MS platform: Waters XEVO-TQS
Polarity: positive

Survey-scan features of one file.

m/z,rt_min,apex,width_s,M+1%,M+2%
446.256,6.01,4.1e6,70,-,-
386.731,6.01,3.5e6,22,-,-
472.626,6.01,3.4e6,28,-,-
139.927,6.01,3.4e6,25,-,-
225.822,6.07,5.2e6,73,-,-
226.142,6.07,4.5e6,149,-,-
277.986,6.07,4.2e6,35,-,-
278.114,6.07,3.4e6,44,-,-
350.952,6.07,3.3e6,66,-,-
402.668,6.12,4.7e6,51,-,-
422.638,6.12,2.7e6,22,-,-
430.702,6.17,3.9e6,51,-,-
228.254,6.23,3.9e6,73,-,-
407.661,6.23,3.9e6,25,-,-
247.008,6.23,3.4e6,19,-,-
347.944,6.23,2.9e6,19,-,-
331.559,6.23,2.5e6,22,-,-
430.510,6.28,4.6e6,47,-,-
472.946,6.28,3.7e6,47,-,-
350.056,6.28,3.5e6,25,-,-
288.291,6.28,3.0e6,47,-,-
261.025,6.38,3.7e6,202,-,-
264.673,6.38,2.9e6,57,-,-
360.745,6.44,5.2e6,16,-,-
359.465,6.44,5.1e6,85,-,-
359.529,6.44,4.2e6,114,-,-
360.809,6.44,4.0e6,54,-,-
264.737,6.44,3.3e6,63,-,-
351.144,6.44,2.8e6,22,-,-
314.917,6.49,3.7e6,120,-,-
330.086,6.54,3.4e6,253,-,-
305.188,6.54,3.2e6,70,-,-
290.851,6.54,3.1e6,22,-,-
315.941,6.54,2.9e6,22,-,-
277.986,6.60,4.3e6,44,-,-
227.678,6.60,3.5e6,54,-,-
302.628,6.60,3.1e6,25,-,-
302.052,6.60,3.0e6,44,-,-
456.689,6.60,3.0e6,38,-,-
314.725,6.65,3.9e6,130,-,-
